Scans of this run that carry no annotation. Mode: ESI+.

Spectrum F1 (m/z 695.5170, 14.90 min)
256.133: 3, 274.144: 5, 302.136: 7, 320.147: 100, 321.150: 20, 338.159: 9, 376.210: 25, 377.213: 5, 394.221: 26, 395.222: 7, 506.346: 23, 507.353: 8, 618.474: 4

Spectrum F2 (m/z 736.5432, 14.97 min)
89.063: 4, 151.015: 4, 177.170: 6, 181.045: 8, 256.130: 6, 258.147: 11, 302.136: 6, 320.149: 14, 348.140: 49, 349.142: 11, 366.160: 9, 394.214: 12, 409.378: 11, 410.381: 5, 441.290: 4, 460.272: 7, 478.286: 13, 506.349: 8, 519.382: 4, 574.383: 6, 590.401: 5, 591.395: 10, 733.475: 26, 733.537: 5, 734.485: 76, 734.552: 11, 734.593: 5, 736.551: 100

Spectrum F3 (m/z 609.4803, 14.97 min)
121.065: 7, 174.128: 4, 177.126: 4, 202.123: 4, 204.137: 33, 205.141: 5, 248.127: 4, 250.143: 5, 276.122: 100, 277.126: 16, 294.132: 33, 295.137: 5, 350.195: 56, 351.197: 15

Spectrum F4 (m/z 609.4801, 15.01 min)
121.065: 5, 174.124: 5, 202.120: 4, 204.136: 34, 205.141: 3, 250.142: 4, 276.121: 100, 277.124: 17, 294.132: 40, 295.134: 7, 350.194: 46, 351.199: 10, 406.256: 4

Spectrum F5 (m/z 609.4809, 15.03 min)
121.065: 6, 174.126: 6, 177.127: 4, 202.121: 5, 204.137: 33, 205.141: 5, 250.142: 4, 276.121: 100, 277.123: 18, 294.131: 41, 295.135: 7, 350.194: 43, 351.198: 9

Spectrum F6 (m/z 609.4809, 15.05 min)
121.064: 5, 174.127: 7, 202.121: 4, 204.137: 34, 205.140: 6, 248.125: 3, 250.141: 4, 276.122: 100, 277.124: 19, 294.132: 45, 295.134: 7, 350.195: 46, 351.199: 9

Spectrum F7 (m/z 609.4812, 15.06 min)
121.064: 5, 174.126: 5, 202.122: 3, 204.136: 31, 205.141: 4, 248.127: 3, 250.142: 3, 276.121: 100, 277.125: 17, 294.132: 39, 295.136: 7, 350.194: 32, 351.197: 8, 406.255: 3

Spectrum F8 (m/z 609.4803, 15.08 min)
121.064: 5, 174.127: 5, 202.122: 4, 204.137: 35, 205.140: 4, 250.143: 5, 276.121: 100, 277.125: 16, 294.132: 45, 295.136: 8, 350.194: 37, 351.198: 8, 406.256: 4

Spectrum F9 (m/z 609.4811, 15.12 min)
121.065: 5, 174.126: 5, 202.121: 4, 204.137: 34, 205.139: 5, 250.141: 4, 276.122: 100, 277.124: 18, 294.132: 51, 295.135: 7, 350.194: 37, 351.198: 7

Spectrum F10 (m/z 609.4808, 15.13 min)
121.065: 6, 174.127: 6, 177.126: 3, 204.138: 31, 205.142: 5, 248.127: 3, 276.122: 100, 277.125: 18, 294.133: 45, 295.137: 7, 350.195: 37, 351.197: 8, 406.257: 3

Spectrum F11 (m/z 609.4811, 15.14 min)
121.065: 7, 174.127: 6, 177.128: 3, 202.120: 5, 204.138: 34, 205.139: 4, 276.122: 100, 277.125: 18, 294.132: 47, 295.136: 10, 350.196: 51, 351.199: 9

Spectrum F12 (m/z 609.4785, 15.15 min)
174.127: 5, 202.124: 3, 204.137: 29, 205.140: 5, 250.142: 4, 276.122: 100, 277.126: 19, 294.133: 51, 295.137: 8, 350.197: 50, 351.197: 10, 406.258: 3, 462.317: 3, 567.385: 3

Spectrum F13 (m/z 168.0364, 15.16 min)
82.031: 26, 89.059: 16, 98.073: 9, 111.042: 10, 117.868: 7, 122.072: 12, 124.087: 14, 125.084: 49, 126.084: 16, 127.010: 7, 149.021: 6, 149.077: 13, 150.066: 6, 150.102: 15, 151.011: 100, 151.097: 35, 151.125: 10, 152.013: 8, 152.062: 10, 168.038: 65

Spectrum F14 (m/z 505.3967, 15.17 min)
143.083: 32, 181.095: 16, 187.165: 12, 189.089: 41, 199.107: 19, 217.122: 73, 218.134: 13, 227.121: 22, 245.118: 71, 263.129: 41, 301.217: 31, 302.211: 15, 302.233: 13, 329.247: 100, 330.245: 35, 357.241: 58, 375.249: 99, 376.254: 20, 447.353: 32, 459.289: 33, 460.298: 21, 487.374: 77, 488.380: 20, 489.423: 64, 490.426: 36, 503.374: 13, 503.405: 35, 505.391: 28

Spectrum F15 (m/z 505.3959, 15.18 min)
98.108: 8, 171.119: 10, 181.101: 10, 189.093: 14, 199.109: 30, 217.123: 58, 227.110: 11, 245.115: 26, 246.119: 19, 263.130: 12, 301.211: 29, 329.250: 44, 330.244: 19, 339.322: 16, 357.244: 35, 375.254: 26, 376.260: 17, 447.344: 27, 447.375: 9, 459.283: 29, 487.379: 100, 488.381: 25, 488.464: 9, 489.416: 54, 490.425: 12, 491.440: 10, 503.383: 19, 503.423: 12

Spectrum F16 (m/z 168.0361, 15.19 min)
71.985: 11, 81.049: 13, 85.043: 12, 109.003: 9, 109.078: 9, 109.101: 11, 124.094: 17, 125.087: 46, 126.071: 16, 126.089: 7, 149.070: 11, 150.065: 18, 150.135: 7, 151.011: 100, 151.064: 28, 151.092: 25, 152.004: 5, 168.035: 43

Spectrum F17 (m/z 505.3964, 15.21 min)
123.120: 23, 143.086: 33, 163.156: 16, 167.093: 20, 168.029: 19, 189.091: 24, 217.120: 47, 227.100: 26, 231.100: 18, 245.116: 26, 301.211: 49, 302.221: 16, 329.249: 96, 330.248: 24, 340.144: 16, 357.240: 28, 375.254: 83, 376.247: 20, 395.370: 17, 447.344: 40, 448.344: 18, 460.293: 18, 487.381: 100, 489.409: 98, 490.413: 49, 503.365: 25, 503.449: 18, 505.389: 15

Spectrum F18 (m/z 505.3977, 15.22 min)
107.084: 15, 109.100: 28, 123.118: 30, 143.088: 38, 161.135: 21, 168.040: 33, 179.174: 17, 189.090: 52, 199.110: 32, 217.120: 44, 227.108: 56, 245.131: 28, 287.748: 18, 301.217: 100, 329.252: 63, 357.239: 44, 358.249: 16, 359.243: 15, 375.247: 71, 416.356: 16, 445.332: 19, 447.344: 77, 469.430: 16, 487.385: 59, 488.375: 52, 489.404: 94, 490.418: 61, 503.401: 47

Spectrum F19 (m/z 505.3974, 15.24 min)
95.084: 21, 177.161: 13, 189.094: 57, 193.150: 15, 199.108: 14, 204.110: 12, 217.124: 23, 227.104: 66, 245.113: 35, 283.230: 16, 301.217: 100, 301.252: 18, 302.220: 23, 315.235: 19, 329.254: 16, 330.245: 23, 345.292: 14, 375.250: 62, 376.258: 14, 377.259: 13, 447.346: 57, 487.373: 76, 488.390: 23, 489.409: 86, 490.423: 34, 503.243: 15, 503.386: 28, 503.420: 12

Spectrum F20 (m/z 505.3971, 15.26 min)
143.083: 18, 144.085: 19, 168.036: 21, 173.124: 17, 189.091: 32, 199.111: 18, 218.125: 20, 227.103: 65, 228.107: 16, 245.116: 22, 246.115: 18, 301.214: 82, 302.217: 27, 329.251: 66, 330.254: 14, 357.239: 67, 357.279: 14, 375.258: 23, 376.253: 14, 447.343: 42, 471.404: 18, 487.377: 85, 488.380: 77, 489.410: 100, 490.381: 13, 490.415: 51, 503.389: 18, 503.458: 18

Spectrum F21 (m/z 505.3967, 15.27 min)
135.086: 16, 143.086: 24, 167.044: 11, 168.042: 27, 171.126: 16, 177.106: 16, 189.088: 41, 217.119: 37, 227.105: 51, 228.110: 22, 231.095: 15, 245.116: 37, 246.116: 12, 301.215: 100, 302.230: 20, 315.227: 21, 329.246: 66, 330.246: 13, 357.239: 63, 375.259: 32, 376.272: 12, 447.352: 24, 472.403: 15, 487.377: 97, 488.391: 20, 489.365: 16, 489.417: 90, 490.417: 40

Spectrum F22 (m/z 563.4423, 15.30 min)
95.085: 5, 119.085: 4, 121.065: 6, 121.101: 6, 127.112: 6, 133.098: 5, 135.117: 8, 147.116: 7, 149.131: 8, 159.115: 4, 161.130: 3, 163.147: 4, 175.148: 5, 177.160: 4, 189.162: 9, 191.178: 100, 192.182: 17, 203.178: 12, 205.195: 4, 217.194: 24, 233.186: 5, 235.203: 8, 407.365: 5, 425.375: 61, 426.379: 18, 427.389: 4, 563.446: 4

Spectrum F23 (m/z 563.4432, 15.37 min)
95.086: 3, 109.101: 4, 121.065: 6, 121.101: 4, 127.112: 5, 133.101: 6, 135.117: 6, 147.116: 5, 149.132: 9, 161.132: 4, 175.148: 4, 189.162: 6, 191.179: 100, 192.182: 15, 201.163: 4, 203.179: 12, 205.194: 5, 217.194: 20, 218.198: 3, 233.190: 5, 235.203: 7, 407.366: 6, 425.377: 63, 426.379: 22, 563.444: 4

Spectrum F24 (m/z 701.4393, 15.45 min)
109.102: 3, 147.080: 5, 185.095: 4, 191.179: 4, 209.097: 3, 223.109: 6, 225.127: 10, 227.105: 4, 241.123: 4, 250.132: 3, 251.144: 7, 255.173: 6, 265.157: 34, 266.159: 6, 267.140: 3, 275.145: 7, 283.167: 49, 284.170: 8, 293.152: 60, 294.157: 15, 295.165: 4, 311.163: 100, 312.167: 21, 329.170: 7, 447.218: 5, 547.379: 3, 701.437: 6

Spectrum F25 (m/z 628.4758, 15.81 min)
88.077: 4, 149.060: 12, 177.055: 7, 195.065: 8, 221.042: 10, 239.054: 100, 240.057: 12, 241.069: 16, 257.064: 7, 295.116: 51, 296.119: 7, 297.132: 15, 313.126: 31, 314.128: 5, 315.140: 4, 351.177: 7, 369.193: 14, 371.203: 7, 409.383: 3, 425.253: 22, 426.254: 6, 481.314: 13, 482.318: 5

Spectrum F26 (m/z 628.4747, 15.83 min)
149.059: 14, 169.048: 5, 177.054: 11, 193.047: 4, 195.063: 11, 197.079: 5, 221.043: 16, 223.058: 5, 239.054: 100, 240.058: 15, 241.068: 38, 242.075: 4, 257.067: 4, 295.116: 59, 296.119: 10, 297.132: 27, 313.127: 53, 314.133: 7, 315.142: 6, 351.180: 7, 369.189: 29, 370.194: 6, 371.206: 16, 409.380: 4, 425.252: 14, 426.256: 4, 481.316: 16, 482.323: 5

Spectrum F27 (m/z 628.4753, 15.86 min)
149.059: 15, 151.074: 4, 169.050: 7, 177.054: 8, 179.034: 4, 195.064: 11, 197.081: 6, 221.044: 24, 223.059: 11, 239.054: 100, 240.055: 14, 241.069: 65, 257.065: 6, 295.116: 70, 296.119: 8, 297.131: 53, 298.135: 5, 313.126: 51, 314.134: 7, 315.142: 16, 351.180: 5, 369.189: 56, 370.192: 12, 371.205: 25, 425.251: 10, 427.266: 6, 481.312: 13, 482.325: 6

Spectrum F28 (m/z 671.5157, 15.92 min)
121.101: 6, 130.158: 17, 133.084: 8, 162.106: 5, 184.112: 5, 203.185: 5, 217.193: 11, 231.211: 6, 234.083: 9, 252.097: 11, 261.077: 7, 279.082: 100, 279.121: 12, 280.090: 44, 281.096: 22, 297.096: 98, 298.101: 72, 299.103: 8, 392.213: 5, 397.403: 5, 409.221: 6, 409.381: 22, 410.226: 24, 411.402: 9, 523.338: 5, 652.494: 6, 657.613: 8, 669.507: 7

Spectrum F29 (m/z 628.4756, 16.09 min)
113.133: 7, 125.021: 4, 149.059: 7, 177.054: 8, 193.048: 4, 195.066: 7, 203.181: 5, 205.195: 3, 221.043: 11, 239.054: 100, 240.057: 8, 241.069: 19, 257.066: 5, 295.116: 71, 296.121: 11, 297.133: 5, 313.127: 18, 315.146: 7, 351.179: 9, 369.188: 8, 407.241: 17, 409.379: 11, 410.387: 13, 425.254: 13, 481.316: 12, 537.384: 11, 538.371: 4

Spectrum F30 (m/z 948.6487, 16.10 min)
219.173: 11, 429.191: 19, 430.196: 5, 471.237: 3, 485.254: 33, 486.258: 9, 527.303: 4, 541.319: 64, 542.321: 19, 595.253: 27, 596.258: 7, 597.377: 13, 598.387: 6, 651.317: 39, 652.322: 15, 653.319: 3, 653.440: 10, 654.442: 3, 707.382: 51, 708.384: 24, 709.390: 5, 747.664: 3, 763.442: 52, 764.450: 28, 765.449: 4, 819.508: 7, 820.516: 4, 948.653: 100

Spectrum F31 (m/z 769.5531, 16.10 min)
261.078: 4, 263.091: 9, 279.080: 10, 307.078: 31, 308.079: 4, 321.127: 4, 325.091: 62, 326.100: 4, 338.121: 11, 339.144: 28, 340.148: 9, 357.148: 4, 381.155: 100, 382.163: 5, 398.140: 5, 399.168: 11, 437.214: 5, 451.264: 3, 469.276: 6, 493.278: 7, 511.290: 12, 512.298: 5, 581.402: 7, 623.413: 11, 624.412: 4, 753.539: 3, 767.586: 3, 769.557: 37

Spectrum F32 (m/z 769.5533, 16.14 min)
235.091: 4, 261.074: 4, 263.092: 11, 279.086: 11, 307.082: 66, 308.083: 7, 325.091: 100, 326.094: 20, 337.128: 5, 339.143: 25, 340.157: 5, 343.104: 4, 353.156: 4, 381.155: 100, 381.224: 5, 382.159: 16, 399.168: 10, 437.216: 11, 451.264: 4, 455.215: 4, 493.282: 12, 511.290: 11, 581.409: 5, 623.414: 18, 624.414: 9, 753.555: 7, 769.558: 9

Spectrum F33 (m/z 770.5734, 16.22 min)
235.094: 5, 261.074: 4, 263.090: 10, 279.084: 12, 289.070: 3, 307.080: 49, 308.084: 7, 325.091: 100, 326.092: 13, 343.100: 4, 381.154: 67, 382.156: 14, 399.165: 19, 437.215: 11, 438.220: 4, 493.281: 7, 511.289: 21, 512.293: 6, 549.339: 3, 567.350: 5, 623.417: 20, 624.414: 8, 679.474: 3

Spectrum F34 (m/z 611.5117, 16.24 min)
95.087: 24, 109.103: 13, 121.098: 9, 123.114: 17, 135.122: 11, 137.131: 14, 141.130: 26, 161.145: 13, 163.150: 17, 164.151: 12, 185.044: 51, 189.162: 12, 191.180: 31, 192.188: 12, 203.189: 11, 204.175: 8, 205.196: 20, 217.193: 13, 257.219: 10, 258.229: 11, 259.244: 9, 260.239: 9, 299.285: 12, 409.381: 100, 410.382: 32, 411.395: 32, 423.399: 27, 433.309: 16

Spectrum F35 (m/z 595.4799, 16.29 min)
95.086: 9, 109.101: 10, 121.101: 7, 123.117: 20, 133.101: 6, 135.117: 10, 137.132: 21, 147.115: 7, 149.132: 25, 151.148: 10, 161.132: 7, 163.146: 10, 177.164: 10, 189.163: 6, 191.178: 24, 203.179: 11, 205.194: 13, 217.193: 13, 231.211: 9, 259.241: 8, 271.241: 25, 273.256: 9, 285.257: 15, 299.274: 11, 353.318: 9, 423.398: 100, 424.402: 33, 425.379: 12

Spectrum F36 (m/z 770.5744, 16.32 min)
219.065: 3, 235.096: 5, 261.076: 5, 263.089: 10, 279.085: 9, 307.080: 49, 308.083: 8, 325.091: 100, 326.094: 16, 343.101: 4, 381.154: 66, 382.157: 15, 399.165: 11, 437.217: 11, 455.225: 4, 493.281: 7, 511.290: 14, 512.293: 5, 567.352: 4, 623.415: 17, 624.418: 6, 679.478: 5, 753.552: 3

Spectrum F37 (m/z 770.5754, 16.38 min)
233.079: 3, 235.096: 6, 261.075: 5, 263.089: 9, 279.086: 8, 289.067: 6, 297.095: 3, 307.081: 49, 308.085: 8, 325.092: 100, 326.094: 16, 343.100: 5, 381.154: 91, 382.158: 18, 399.163: 20, 437.219: 8, 455.226: 5, 493.280: 8, 511.289: 24, 512.295: 6, 567.352: 4, 623.417: 22, 624.417: 8

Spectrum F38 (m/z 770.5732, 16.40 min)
217.083: 4, 235.095: 5, 261.074: 5, 263.090: 8, 279.085: 10, 297.097: 4, 307.081: 50, 308.084: 8, 325.091: 100, 326.095: 15, 343.102: 6, 381.154: 83, 382.158: 17, 399.165: 17, 400.165: 3, 437.218: 10, 455.229: 5, 493.280: 7, 511.289: 20, 512.293: 5, 567.351: 4, 623.416: 23, 624.418: 7, 679.477: 4

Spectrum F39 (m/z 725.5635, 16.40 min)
248.128: 5, 292.119: 4, 294.132: 100, 295.135: 16, 312.142: 18, 313.146: 3, 313.177: 4, 354.153: 5, 382.224: 3, 406.256: 3, 424.268: 6, 466.278: 5, 512.358: 8, 536.392: 9, 537.401: 3, 666.530: 11

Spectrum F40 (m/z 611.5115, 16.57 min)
95.087: 8, 109.099: 7, 123.115: 8, 137.131: 12, 141.128: 7, 149.130: 8, 177.160: 11, 177.177: 5, 179.178: 7, 191.177: 22, 192.183: 6, 203.176: 8, 205.194: 15, 217.198: 13, 231.206: 7, 245.221: 5, 257.225: 7, 259.241: 9, 285.261: 6, 299.279: 7, 339.298: 5, 409.381: 100, 410.387: 30, 411.388: 6, 423.397: 7, 433.291: 10, 569.398: 38, 570.398: 14

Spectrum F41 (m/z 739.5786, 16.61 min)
251.090: 26, 269.101: 100, 306.132: 5, 308.148: 69, 309.152: 11, 311.111: 8, 326.159: 24, 327.162: 5, 348.144: 8, 381.227: 25, 404.205: 6, 420.273: 3, 438.284: 24, 439.288: 7, 493.352: 6, 550.410: 14, 551.412: 5, 553.373: 9, 665.496: 4

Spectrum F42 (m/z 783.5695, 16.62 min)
184.076: 4, 191.182: 3, 211.045: 12, 232.067: 4, 242.284: 9, 255.243: 3, 269.101: 15, 308.148: 5, 308.223: 3, 333.131: 3, 337.100: 3, 339.103: 2, 351.146: 9, 391.213: 3, 394.188: 3, 409.223: 4, 411.164: 5, 463.271: 4, 465.289: 3, 466.538: 2, 682.517: 3, 683.497: 8, 780.593: 3, 780.610: 5, 780.627: 4, 781.514: 4, 781.616: 12, 783.570: 100

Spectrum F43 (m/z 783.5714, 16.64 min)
163.153: 3, 175.145: 3, 203.177: 3, 211.043: 13, 251.094: 7, 269.101: 18, 295.169: 3, 308.143: 4, 311.114: 2, 339.102: 8, 351.140: 7, 381.231: 3, 395.162: 2, 409.227: 3, 411.159: 4, 423.406: 3, 435.306: 3, 465.296: 3, 553.381: 4, 596.428: 3, 602.493: 3, 608.417: 3, 682.488: 4, 748.572: 3, 780.605: 3, 781.489: 3, 781.615: 16, 783.569: 100

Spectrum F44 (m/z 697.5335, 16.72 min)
95.086: 14, 109.100: 30, 123.114: 20, 132.100: 13, 137.134: 14, 147.119: 29, 163.147: 25, 177.164: 26, 189.166: 12, 191.174: 14, 203.178: 24, 205.193: 20, 217.193: 30, 225.074: 100, 231.219: 15, 307.116: 16, 325.128: 17, 337.195: 20, 365.199: 13, 407.367: 23, 408.366: 15, 409.386: 71, 410.381: 15, 437.248: 24, 467.336: 37, 661.572: 15, 678.427: 17, 697.533: 62

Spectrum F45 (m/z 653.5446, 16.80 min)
161.059: 4, 179.069: 5, 207.064: 12, 225.075: 100, 243.085: 41, 264.122: 32, 265.124: 5, 280.117: 4, 282.132: 18, 337.199: 3, 355.211: 33, 394.258: 4, 467.335: 18, 579.461: 4

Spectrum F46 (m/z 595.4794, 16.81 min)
95.088: 23, 109.100: 33, 121.101: 29, 123.114: 23, 135.115: 26, 137.133: 81, 149.132: 30, 161.131: 17, 163.147: 33, 175.146: 29, 177.161: 36, 189.163: 34, 191.177: 44, 205.193: 29, 217.195: 29, 231.209: 31, 245.229: 16, 259.243: 24, 273.258: 41, 285.256: 29, 286.260: 15, 299.275: 16, 325.286: 18, 339.302: 16, 409.382: 75, 410.386: 16, 423.398: 100, 424.401: 39

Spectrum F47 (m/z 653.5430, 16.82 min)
161.059: 4, 179.069: 5, 207.064: 12, 225.075: 100, 243.086: 40, 262.106: 6, 264.122: 35, 265.125: 6, 280.116: 8, 282.132: 24, 283.135: 4, 337.200: 4, 355.211: 38, 394.257: 6, 467.337: 24, 579.461: 6

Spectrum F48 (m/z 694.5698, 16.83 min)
95.086: 18, 109.100: 30, 129.054: 21, 137.128: 21, 149.134: 46, 151.147: 15, 159.120: 17, 161.130: 17, 163.146: 18, 177.159: 18, 189.167: 16, 191.178: 28, 217.193: 22, 229.194: 22, 231.212: 31, 253.213: 15, 264.121: 16, 271.237: 25, 297.257: 45, 395.368: 100, 396.372: 70, 397.384: 53, 409.383: 77, 410.387: 21, 423.399: 25, 425.381: 35, 692.536: 16, 694.573: 35

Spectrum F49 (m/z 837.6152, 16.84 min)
318.168: 4, 346.163: 35, 347.167: 6, 364.175: 100, 365.178: 22, 366.179: 3, 406.184: 3, 476.299: 34, 477.301: 10, 536.322: 5, 588.421: 7, 589.433: 3, 648.444: 8, 649.448: 4, 676.588: 3, 760.570: 5, 837.619: 10

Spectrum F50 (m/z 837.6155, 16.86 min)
318.168: 4, 346.163: 39, 347.166: 8, 364.174: 100, 365.177: 20, 406.182: 3, 424.195: 3, 476.299: 35, 477.303: 10, 536.321: 7, 537.321: 3, 588.424: 8, 648.447: 10, 649.447: 5, 760.568: 5, 837.618: 12

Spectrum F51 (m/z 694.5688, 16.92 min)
114.094: 20, 115.077: 13, 116.068: 18, 133.098: 21, 135.117: 19, 137.135: 28, 147.114: 15, 149.130: 22, 161.132: 17, 163.146: 19, 175.140: 42, 191.179: 23, 203.180: 40, 205.193: 16, 217.195: 18, 231.207: 17, 231.219: 15, 259.240: 16, 271.243: 13, 283.235: 15, 297.256: 19, 395.365: 100, 396.371: 55, 397.379: 16, 398.385: 25, 409.378: 37, 410.381: 23, 678.446: 14

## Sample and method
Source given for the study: eudicotyledons
MS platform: Maxis II q-TOF
Study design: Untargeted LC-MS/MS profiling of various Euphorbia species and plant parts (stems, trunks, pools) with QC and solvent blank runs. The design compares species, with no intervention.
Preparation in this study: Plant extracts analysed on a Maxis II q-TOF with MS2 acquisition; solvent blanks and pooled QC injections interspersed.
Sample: material: main branch
Study: Various plant parts
Tags: Euphorbia, LC-MS
